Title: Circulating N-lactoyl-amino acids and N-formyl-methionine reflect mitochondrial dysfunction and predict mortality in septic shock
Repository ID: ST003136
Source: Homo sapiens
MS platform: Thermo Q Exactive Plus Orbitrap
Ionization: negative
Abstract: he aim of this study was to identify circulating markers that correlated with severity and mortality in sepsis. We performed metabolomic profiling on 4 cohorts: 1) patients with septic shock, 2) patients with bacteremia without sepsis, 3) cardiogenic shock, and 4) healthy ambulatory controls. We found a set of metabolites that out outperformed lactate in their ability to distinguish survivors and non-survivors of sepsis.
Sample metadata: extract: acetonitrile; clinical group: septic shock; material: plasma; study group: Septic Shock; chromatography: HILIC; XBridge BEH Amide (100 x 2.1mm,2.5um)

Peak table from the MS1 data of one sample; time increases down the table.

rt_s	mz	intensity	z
236	225.063	6.3e5	1
236	152.884	5.7e5	-
236	150.887	5.7e5	-
236	210.843	4.1e5	-
236	208.845	3.0e5	-
236	85.030	2.9e5	-
236	173.004	2.4e5	-
236	212.840	2.1e5	-
236	130.957	1.5e5	-
236	272.795	1.5e5	-
236	286.772	1.4e5	-
236	241.145	1.2e5	-
236	282.778	1.1e5	-
236	184.062	9.4e4	-
236	269.051	9.3e4	-
236	261.089	8.7e4	-
236	476.183	8.3e4	-
236	226.817	7.6e4	-
236	344.731	7.1e4	-
236	134.047	6.2e4	-
236	224.819	6.1e4	-
236	173.968	5.9e4	-
236	173.046	5.4e4	-
236	170.833	5.2e4	-
236	132.954	4.6e4	-
236	299.025	4.1e4	-
236	139.051	4.1e4	-
236	500.636	4.0e4	-
236	221.053	3.4e4	-
236	462.646	3.1e4	-
236	94.005	3.0e4	-
237	268.801	6.9e5	-
237	201.054	5.7e5	-
237	160.062	4.1e5	-
237	249.114	2.8e5	-
237	98.967	2.7e5	-
237	267.124	2.6e5	1
237	189.041	2.2e5	-
237	284.775	2.0e5	-
237	203.051	1.9e5	-
237	99.046	1.8e5	-
237	293.176	1.4e5	-
237	325.081	1.3e5	-
237	229.145	1.2e5	-
237	329.923	1.1e5	-
237	205.124	9.8e4	-
237	181.124	8.9e4	-
237	386.716	8.2e4	-
237	175.001	8.0e4	-
237	167.837	7.6e4	-
237	342.734	7.2e4	-
237	78.919	6.4e4	-
237	168.858	6.3e4	-
237	273.092	5.3e4	-
237	228.814	4.6e4	-
237	226.072	4.4e4	-
237	458.651	4.3e4	-
237	211.048	4.1e4	-
237	337.041	3.6e4	-
237	576.566	3.0e4	-
238	330.919	4.8e5	1
238	270.798	4.7e5	-
238	266.804	4.4e5	-
238	119.947	3.4e5	-
238	215.068	2.2e5	-
238	326.760	2.0e5	-
238	154.881	2.0e5	-
238	328.757	1.6e5	-
238	324.763	1.0e5	-
238	384.719	8.5e4	-
238	330.754	7.3e4	-
238	444.674	6.0e4	-
238	329.153	5.9e4	-
238	214.837	5.6e4	-
238	402.690	4.8e4	-
238	327.078	4.7e4	-
238	388.713	4.6e4	-
238	460.648	4.5e4	-
238	442.677	4.5e4	-
238	400.692	4.5e4	-
238	446.671	4.3e4	-
238	346.728	4.0e4	-
238	257.925	3.8e4	-
238	340.737	3.5e4	-
238	382.721	3.4e4	-
239	100.946	2.5e5	-
239	140.913	2.3e5	-
239	142.910	1.6e5	-
239	250.982	5.3e4	-
239	179.038	5.1e4	-
239	230.997	5.1e4	-
239	171.832	4.2e4	-
239	168.836	4.2e4	-
241	273.108	2.8e5	2
241	124.002	1.9e5	-
242	133.051	6.4e5	-
242	243.018	3.0e5	-
242	227.104	1.7e5	-
242	182.032	1.5e5	-
242	185.022	7.2e4	-
242	613.906	6.7e4	-
243	188.057	5.5e5	-
243	539.250	4.3e5	-
243	147.030	2.8e5	-
243	263.038	2.5e5	-
243	241.057	1.0e5	-
244	261.041	7.4e5	-
244	137.024	5.3e5	-
244	165.019	5.3e5	-
244	541.266	3.9e5	-
244	302.110	3.3e5	-
244	273.986	3.0e5	-
244	320.997	2.2e5	-
244	239.060	2.2e5	-
244	116.051	2.2e5	-
244	443.156	2.0e5	-
244	303.012	2.0e5	-
244	376.959	1.7e5	-
244	378.956	1.7e5	-
244	436.914	1.2e5	-
244	487.113	1.1e5	-
244	204.080	9.0e4	-
246	257.035	5.9e5	-
246	171.028	5.9e5	-
246	71.014	5.1e5	-
246	291.996	4.3e5	1
246	270.975	3.7e5	-
246	319.000	2.9e5	-
246	117.034	2.0e5	-
246	125.001	1.3e5	-
246	287.990	1.2e5	-
246	121.944	1.2e5	-
246	272.989	1.1e5	-
246	305.009	1.0e5	-
246	342.066	9.9e4	-
246	196.008	9.4e4	-
246	291.000	9.4e4	-
246	314.994	9.3e4	-
246	289.037	9.0e4	-
246	283.012	7.8e4	-
246	380.953	6.7e4	-
246	442.142	6.0e4	-
247	207.058	6.7e5	-
247	115.020	6.4e5	-
247	227.033	6.2e5	-
247	215.033	6.2e5	-
247	179.056	6.0e5	-
247	174.038	5.8e5	-
247	185.076	5.7e5	-
247	118.031	5.7e5	-
247	74.024	5.6e5	-
247	288.986	4.9e5	-
247	93.039	4.8e5	-
247	277.015	4.5e5	-
247	217.030	2.3e5	-
247	146.983	2.2e5	-
247	195.066	2.2e5	-
247	279.012	1.9e5	-
247	114.024	1.5e5	-
247	238.055	1.3e5	-
247	102.064	1.3e5	-
247	128.011	1.1e5	-
247	220.022	9.5e4	-
247	151.990	7.9e4	-
247	399.113	7.3e4	-
247	434.918	7.2e4	-
247	135.028	6.0e4	-
248	87.045	6.1e5	-
248	359.081	4.2e5	-
248	356.070	3.5e5	-
248	196.048	3.4e5	-
248	335.116	3.3e5	-
248	424.151	3.2e5	-
248	328.140	2.7e5	-
248	427.161	2.5e5	-
248	280.084	2.1e5	-
248	222.030	2.1e5	-
248	277.074	1.6e5	-
248	402.124	1.5e5	-
248	115.921	1.2e5	-
248	148.980	1.0e5	-
248	781.812	9.1e4	-
248	286.022	9.0e4	-
248	259.013	8.6e4	-
249	205.078	4.9e5	-
249	203.072	4.8e5	-
249	200.061	4.4e5	-
249	149.993	2.3e5	-
249	144.046	2.0e5	-
249	146.061	1.9e5	-
249	328.152	1.5e5	-
249	209.067	1.4e5	-
249	246.075	1.4e5	-
249	235.045	1.2e5	-
249	265.036	8.3e4	-
250	262.987	5.7e5	-
250	202.068	5.5e5	-
250	627.375	4.2e5	1
250	247.063	9.6e4	-
250	185.043	9.4e4	-
250	160.041	9.2e4	-
251	221.006	1.5e5	-
251	167.932	1.2e5	-
251	201.027	1.1e5	-
251	250.073	8.4e4	-
251	334.043	7.5e4	-
251	589.303	6.4e4	-
251	244.094	6.4e4	-
251	295.808	3.8e4	-
253	290.068	2.4e5	-
253	287.058	2.2e5	-
253	116.972	2.0e5	-
253	146.966	1.6e5	-
253	383.193	1.5e5	-
253	74.962	7.8e4	-
253	185.022	7.7e4	-
253	123.020	3.7e4	-
253	187.098	3.7e4	-
253	115.051	3.0e4	-
254	225.113	6.3e5	1
254	197.808	6.1e5	-
254	195.811	4.7e5	-
254	133.051	3.2e5	-
254	99.009	2.9e5	-
254	199.805	2.7e5	-
254	116.072	2.2e5	-
254	174.017	1.4e5	-
254	190.072	1.3e5	-
254	100.946	1.2e5	-
254	339.166	1.1e5	-
254	891.765	1.1e5	-
254	215.073	1.1e5	-
254	293.014	9.3e4	-
254	122.025	8.8e4	-
254	171.139	8.5e4	-
254	186.077	7.2e4	-
254	160.842	6.9e4	-
254	294.156	6.1e4	-
254	173.082	3.5e4	-
255	833.806	5.9e5	1
255	212.091	4.9e5	-
255	158.082	4.2e5	-
255	259.155	2.3e5	-
255	869.782	2.0e5	-
255	86.207	1.7e5	-
255	170.080	1.3e5	-
255	965.893	9.4e4	-
255	281.249	6.0e4	-
255	92.975	5.3e4	-
255	127.040	4.9e4	-
255	228.064	4.9e4	-
255	226.075	4.0e4	-
255	309.101	3.4e4	-
256	838.843	5.9e5	1
256	269.055	3.0e5	-
256	906.942	2.6e5	-
256	90.428	1.4e5	-
256	271.052	1.1e5	-
256	865.879	8.6e4	-
256	233.078	6.1e4	-
256	138.020	5.6e4	-
256	143.046	4.8e4	-
256	294.994	4.7e4	-
256	302.110	4.6e4	-
256	251.129	4.2e4	-
256	90.426	3.7e4	-
256	267.090	3.3e4	-
256	215.994	3.1e4	-
257	91.051	3.8e5	-
257	859.806	1.6e5	1
257	879.866	1.1e5	-
257	119.045	9.4e4	-
257	868.889	6.5e4	-
257	162.839	5.7e4	-
257	103.015	5.6e4	-
257	967.873	4.7e4	-
257	227.202	3.6e4	-
258	86.208	5.4e5	-
258	837.846	4.9e5	-
258	541.266	1.5e5	1
258	857.850	1.5e5	1
258	86.320	8.3e4	-
258	818.852	7.1e4	-
258	271.155	4.4e4	-
258	821.854	3.9e4	-
258	158.939	3.4e4	-
260	580.112	2.7e5	1
260	294.113	2.0e5	2
260	153.031	1.8e5	-
260	797.829	1.8e5	-
260	122.025	8.2e4	-
260	257.140	7.3e4	-
260	356.099	6.7e4	-
260	327.024	5.9e4	-
260	306.058	4.5e4	-
261	197.808	5.0e5	-
261	350.039	2.1e5	1
261	527.213	2.0e5	1
261	212.002	1.7e5	-
261	124.023	1.3e5	-
261	539.250	1.1e5	1
261	168.013	9.1e4	-
261	157.062	7.7e4	-
261	394.029	6.6e4	-
261	410.060	6.0e4	-
261	102.038	5.7e4	-
261	269.036	3.7e4	-
262	312.109	9.9e4	-
262	322.077	9.8e4	-
262	184.073	8.7e4	-
262	412.039	6.7e4	-
262	231.099	3.2e4	-
263	146.046	2.7e5	-
263	613.360	2.5e5	1
263	139.026	1.4e5	-
263	220.063	1.2e5	-
263	217.053	1.1e5	-
263	281.099	9.6e4	-
263	301.021	7.0e4	-
263	269.140	5.0e4	-
263	219.066	2.9e4	-
264	92.928	4.9e5	-
264	140.010	2.8e5	-
264	216.088	2.7e5	-
264	227.129	2.3e5	1
264	184.013	1.1e5	-
264	97.005	1.1e5	-
264	244.094	9.4e4	-
264	242.972	8.9e4	-
264	144.030	8.9e4	-
264	181.124	8.3e4	-
264	200.104	7.4e4	-
264	389.022	6.2e4	-
264	261.028	5.5e4	-
264	249.113	5.1e4	-
264	367.040	5.0e4	-
264	376.200	4.8e4	-
264	221.077	4.6e4	-
264	205.123	4.6e4	-
264	247.063	4.4e4	-
264	280.071	3.8e4	-
264	218.067	3.6e4	-
266	240.975	2.4e5	-
266	74.025	1.4e5	-
266	219.078	1.3e5	-
266	298.933	6.9e4	-
266	154.062	5.6e4	-
266	156.067	5.2e4	-
266	241.145	5.1e4	-
266	300.930	4.4e4	-
266	371.105	3.6e4	-
266	237.113	3.4e4	-
266	267.994	3.4e4	-
266	125.036	3.2e4	-
266	265.019	2.9e4	-
267	212.091	4.5e5	1
267	165.005	3.0e5	-
267	158.082	2.6e5	-
267	170.080	1.6e5	-
267	188.046	1.1e5	-
267	233.026	9.2e4	-
267	172.062	8.5e4	-
267	267.124	8.2e4	-
267	195.064	7.3e4	-
267	223.098	7.2e4	-
267	283.164	6.9e4	-
267	632.051	6.3e4	-
267	415.125	5.3e4	-
267	243.018	4.9e4	-
267	330.919	4.4e4	-
267	309.086	4.3e4	-
267	228.065	3.9e4	-
267	236.953	3.6e4	-
267	226.076	3.1e4	-
267	398.105	3.1e4	-
267	634.048	3.0e4	-
268	208.935	2.7e5	-
268	194.906	1.9e5	-
268	146.082	1.3e5	-
268	210.932	1.2e5	-
268	181.037	7.8e4	-
268	250.982	7.6e4	-
268	134.047	6.0e4	-
268	174.041	5.7e4	-
268	100.986	5.5e4	-
268	336.061	5.4e4	-
268	268.801	4.5e4	-
268	167.932	4.4e4	-
268	195.906	4.1e4	-
268	220.029	3.8e4	-
268	209.934	3.3e4	-
268	210.842	3.1e4	-
269	94.925	6.9e5	-
269	152.996	2.4e5	-
269	96.922	1.3e5	-
269	218.020	1.2e5	-
269	109.041	9.3e4	-
269	198.976	3.6e4	-
269	154.881	3.6e4	-
269	300.084	3.5e4	-
